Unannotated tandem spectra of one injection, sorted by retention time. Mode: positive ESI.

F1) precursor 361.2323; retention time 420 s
strong (>30%): 361.2328
medium (5-30%): 83.0610 91.0571 121.0407 121.1020 133.0824 145.0999 151.0966 158.9564 161.1293 166.1472 208.2471 226.9539 258.1567 262.9176 267.1686 268.0412 288.2017 299.1564 299.2722 300.2072 309.1735 315.2008 320.2419 322.2788 323.1691 326.0377 336.1558 342.2000 342.8520 358.2257 359.2397 359.3124 359.3211 359.3346 359.3726

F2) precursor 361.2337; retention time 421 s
strong (>30%): 361.2343
medium (5-30%): 115.0811 117.0538 118.0637 119.0844 156.1882 158.9663 161.0887 225.0172 244.2157 269.0945 274.1689 279.1710 293.2475 296.2373 298.1656 302.2208 317.2037 340.3577 341.3020 346.1690 356.8217 359.2161 359.2259 359.3715
weak (<5%): 289.0704 307.2062 353.3078

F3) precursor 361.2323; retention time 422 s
strong (>30%): 294.9302 299.1906 358.2481 358.3724 359.2227 359.3036 361.2315
medium (5-30%): 273.1713 279.1577 298.8602 299.8692 300.9144 301.1975 321.2325 322.2821 325.2473 327.9882 341.2983
weak (<5%): 351.9250

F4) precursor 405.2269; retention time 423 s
strong (>30%): 325.2721
medium (5-30%): 193.8763 202.2196 261.1391 267.1588 290.1781 293.1693 324.9747 325.0716 325.8148 326.2725 337.1051 362.1311 402.3476 403.2544
weak (<5%): 128.9342 157.8867 176.9456 234.9162 318.3427 320.3094 322.1143 325.3571 325.6510 327.3002 339.2425 403.3023

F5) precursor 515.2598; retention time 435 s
strong (>30%): 515.2604
medium (5-30%): 395.3148 431.9350 490.9686
weak (<5%): 142.9399 144.9415 195.0584 197.2270 275.8982 309.0716 313.9860 323.1972 344.3641 365.2925 375.2226 377.2648 380.1658 381.8285 389.0807 392.3025 411.2994 420.3207 423.4398 433.1685 435.3672 436.3182 446.9121 447.1604 450.1451 455.3029 472.3013 476.3281 498.8275 512.3150 513.3181 513.3503

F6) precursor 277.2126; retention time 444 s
strong (>30%): 153.0552 231.0854 275.0892 277.2129
medium (5-30%): 175.2079 208.0977 275.1916

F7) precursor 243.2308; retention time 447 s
strong (>30%): 243.2314
medium (5-30%): 91.0495 92.9604 111.0854 121.0998 125.0965 129.0947 131.1115 135.1174 139.1142 149.1311 149.8125 153.1265 157.1223 168.1413 173.1564 185.1477 187.1680 200.1673 201.1823 207.9111 208.2125 226.0514 241.1093
weak (<5%): 95.0852 161.1924 205.1852

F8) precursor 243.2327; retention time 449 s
strong (>30%): 133.0962 243.2321
medium (5-30%): 99.0460 117.0883 177.9718 183.0711 196.1973 198.1284 223.1256 226.9652

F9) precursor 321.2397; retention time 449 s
strong (>30%): 321.2383
medium (5-30%): 107.0450 107.0862 143.8679 161.1319 164.1574 175.1500 204.8861 205.7730 207.0970 238.9110 241.9663 277.2193 277.2458 281.1934 303.2149 318.9966 319.1501 319.2257
weak (<5%): 318.1867

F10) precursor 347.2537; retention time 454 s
strong (>30%): 345.2394 347.2548
medium (5-30%): 253.2458 298.0521 314.0673 320.0172 327.2921
weak (<5%): 207.1139 303.3081 307.2236

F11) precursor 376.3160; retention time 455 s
strong (>30%): 376.3199
medium (5-30%): 97.8964 154.9985 169.1777 200.0686 265.2557 309.1557 337.1743 343.2129 347.8967 350.1909 357.1451 360.0131 373.7785
weak (<5%): 308.2535 339.1507 369.9176

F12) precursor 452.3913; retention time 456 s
strong (>30%): 101.0285 173.0830 239.1614 311.1888 316.2119 398.2539 435.3721 436.3825 449.3222 450.3287
medium (5-30%): 174.1661 233.1866 343.2571 359.8621 408.9413 419.2566

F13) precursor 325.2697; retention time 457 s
strong (>30%): 325.2708
medium (5-30%): 184.9744 196.8947 220.2156
weak (<5%): 98.1231 118.0854 123.1143 135.1198 165.1277 172.1418 173.7934 188.8108 189.9721 197.8258 209.1671 222.2790 237.2189 238.2346 242.1395 245.2682 256.2574 261.2127 267.1490 279.2243 301.1251 306.2652 315.9397 319.6580 320.2062 323.2405

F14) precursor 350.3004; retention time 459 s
strong (>30%): 350.3008
medium (5-30%): 189.1172 210.9816 230.2360 237.2680 247.2359 308.1595 311.2346 311.8178 348.2639 348.3017

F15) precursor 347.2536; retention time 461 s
strong (>30%): 347.2552
medium (5-30%): 184.8011 345.2386
weak (<5%): 120.0049 134.0944 187.1543 271.1519 281.1296 281.9344 291.2163 295.9632 301.0765 303.1798 303.2388 306.3834 308.1976 317.8100 328.6985 333.9223 337.9056 342.0266 342.1775 345.1727 345.3584

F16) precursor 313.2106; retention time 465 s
strong (>30%): 313.2111
medium (5-30%): 98.0658 121.1040 139.0343 153.0919 171.2184 171.8727 229.0083 231.9846 251.2228 267.2268
weak (<5%): 243.2213 265.2751 277.1857

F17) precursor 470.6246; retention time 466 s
strong (>30%): 107.9900 219.2094 250.7151 265.1649 294.1342 328.6948 335.6665 366.2594 367.2885 401.3107 467.7879 468.2960 468.3562

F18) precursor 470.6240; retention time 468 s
strong (>30%): 107.0822 129.9851 130.0736 254.1370 256.9272 334.8838 341.1959 351.2314 400.2788 427.2663 441.8491 442.8789 468.3833

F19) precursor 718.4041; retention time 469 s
strong (>30%): 224.0692 291.1591 302.2179 319.2173 347.2369 365.3049 383.2737 647.4720 650.4248 650.9286 651.5737 685.1758 696.4434 716.4686
medium (5-30%): 171.1173 301.2153 317.2326 320.2992 364.2883 365.2782 373.2599 377.2580 385.2361 437.1886 447.1825 650.9695 651.4122 652.4277 680.9780 681.5443 698.4249 714.4317 715.4375 716.4274

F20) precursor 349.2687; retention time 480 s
strong (>30%): 349.2716
medium (5-30%): 202.1800 281.1097 295.8299 305.2559 311.1889 347.2544
weak (<5%): 86.9119 139.9841 183.1599 199.1492 217.1517 237.1023 249.1296 250.1516 296.9537 306.2442 341.6735 347.1844

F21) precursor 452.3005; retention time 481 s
strong (>30%): 452.3035
weak (<5%): 102.8855 166.0857 177.1072 198.1815 221.1382 254.1369 257.1951 260.7406 269.7383 278.7158 287.1451 300.7351 301.1494 329.1831 329.6916 329.6995 408.7848 410.4040 419.0614 426.0861 433.0242 439.5049 442.6817 449.3060 449.8525 450.1837 450.2644 450.2978

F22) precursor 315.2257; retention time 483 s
strong (>30%): 315.2268
medium (5-30%): 236.2398 254.2509 266.0344 271.2650 271.2897 272.2603 277.2095 299.1183 311.9653 313.1158 313.2532
weak (<5%): 203.0412 289.2803 292.7604

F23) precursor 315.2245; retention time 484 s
strong (>30%): 277.2074 315.2252
medium (5-30%): 111.8733 175.8510 205.1878 212.7687 221.1585 245.0715 254.2570 269.0811 272.2618 313.2317

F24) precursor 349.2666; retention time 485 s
strong (>30%): 164.8463 210.1928 229.8825 248.8906 290.1269 293.0394 315.1791 327.2061 347.1692 347.2359 347.3057

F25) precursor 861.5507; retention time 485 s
strong (>30%): 793.5534 794.5634 795.5692
medium (5-30%): 184.8903 185.8875 199.9869 226.9497 252.8784 268.7189 269.9601 294.9436 322.8394 326.9757 327.9373 353.2289 385.9110 423.1653 463.1974 495.2289 517.3047 547.3515 561.3341 621.3475 629.4404 675.7614 707.0597 725.1516 736.2665 797.2343 797.5715 845.5307 855.1474 859.4655 859.5180 859.5706 861.5620

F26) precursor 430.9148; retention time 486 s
strong (>30%): 226.9480 228.8578 294.9370 362.9180 389.1202 413.8947 428.3036 429.2941 429.3375
medium (5-30%): 276.8878 309.2083 397.4839 413.8380
weak (<5%): 312.7602

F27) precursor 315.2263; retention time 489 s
strong (>30%): 315.2281
medium (5-30%): 259.8478 271.2560 272.2711 277.2059 313.3555
weak (<5%): 269.1469

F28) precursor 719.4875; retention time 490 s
strong (>30%): 175.0366 301.2217 385.2198 488.2958 562.3584 650.8312 652.4570 684.4299 716.4694 717.5072 719.4963
medium (5-30%): 226.9410 267.1229 315.2253 330.2267 353.2367 362.9204 421.2518 424.3416 430.8936 446.8788 447.9144 493.3533 549.7201 587.3712 605.9955 623.4435 633.4371 676.1708 692.8490 709.7992 716.5226 716.9489

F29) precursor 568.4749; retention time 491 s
strong (>30%): 226.9545 362.9264 551.4512 568.4784
medium (5-30%): 90.9736 133.0824 158.0993 158.9589 177.1098 242.9206 254.2764 265.1748 293.1250 307.0668 327.1981 363.9248 365.3272 371.6769 380.3758 406.7992 430.9114 432.9039 432.9453 498.8903 499.2682 507.4224 539.5438 551.5697 552.4650 552.5189 566.8086

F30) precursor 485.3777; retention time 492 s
strong (>30%): 485.3800
weak (<5%): 140.8284 161.1672 169.9865 207.1055 220.0414 243.2154 282.9749 305.1795 333.2101 356.0216 397.4642 406.0209 408.9658 411.3923 412.3577 420.3906 430.9103 449.8163 462.2178 465.0547 469.3351 479.1214 482.2352 482.3710 483.3710

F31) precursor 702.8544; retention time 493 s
strong (>30%): 279.9801 351.0259 362.9338 430.9158 498.9020 566.8608 566.8925 668.4665 670.4491 700.4399
medium (5-30%): 128.9523 158.9668 226.9457 278.2009 281.2433 293.1795 296.3334 344.6526 346.8324 355.1359 374.2175 377.2344 401.2267 404.8106 431.9272 432.9040 447.2704 475.3085 500.3005 510.3669 530.8602 633.4324 662.4083 688.1216 699.9607 702.8598

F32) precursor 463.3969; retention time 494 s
strong (>30%): 133.0870 211.1349 226.9621 240.1523 250.1801 269.2971 290.1477 313.3098 327.2319 353.2332 395.2336 399.8606 422.3517 460.7984
medium (5-30%): 217.7594

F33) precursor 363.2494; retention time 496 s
strong (>30%): 158.9605 183.8880 226.9552 251.1317
medium (5-30%): 117.8433 158.9389 243.1131 293.9060 358.8816 359.4096 361.2457

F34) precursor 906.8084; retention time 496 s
strong (>30%): 158.9609 218.9152 226.9511 227.9470 248.9382 263.1274 281.1300 299.1978 374.2986 375.2862 378.3332 380.3528 381.1761 381.3004 413.2273 420.8438 430.9112 449.1794 498.9209 505.1783 511.4153 544.9155 566.8736 566.9227 568.9147 634.8731 641.3616 672.2853 702.8569 759.5467 770.8626 774.9882 827.5210 874.0690 903.6115 904.5331

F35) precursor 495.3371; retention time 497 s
strong (>30%): 495.3387
medium (5-30%): 493.3668
weak (<5%): 226.9532 231.1913 271.1522 294.8586 301.2115 313.2005 316.7007 371.2282 381.3003 417.7301 424.4935 425.3345 426.2709 430.9182 448.2812 449.3690 492.6553 492.9911 493.0618 493.2209 493.3222

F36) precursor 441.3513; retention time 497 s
strong (>30%): 441.3529
medium (5-30%): 243.1285 305.0196 306.8925 327.2462 375.2805 390.4407 418.7395 438.3290 439.2087 439.2462 439.7970
weak (<5%): 279.8632 353.0144

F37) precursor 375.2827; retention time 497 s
strong (>30%): 375.2866
medium (5-30%): 163.1770 221.7423 247.8810 307.2727 358.7005 360.2929 368.2819 373.1326 373.2326 373.2749 373.3633

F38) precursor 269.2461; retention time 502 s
strong (>30%): 93.0679 95.0812 109.1015 123.1164 125.0964 125.1298 127.1146 157.1198 171.1248 205.1962 223.2049 224.2041 244.8723 269.2474
medium (5-30%): 121.0997 149.1408 166.2112

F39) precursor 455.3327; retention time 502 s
strong (>30%): 398.7944 455.3333
medium (5-30%): 144.9800 195.1420 317.0407 318.3391 320.8657 322.8398 408.9294 423.8990 449.9048 452.7927 453.2079

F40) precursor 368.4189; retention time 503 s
strong (>30%): 127.1595 159.1119 174.1242 232.7766 252.8724 301.2045 321.8929 353.3303 366.1376

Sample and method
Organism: Homo sapiens
Mass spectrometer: maXis
Preparation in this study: Skin swabs extracted in 50% ethanol, analysed by LC-MS/MS on a Bruker maXis qTOF.
Material: facial skin swab
Time: day 1
Study: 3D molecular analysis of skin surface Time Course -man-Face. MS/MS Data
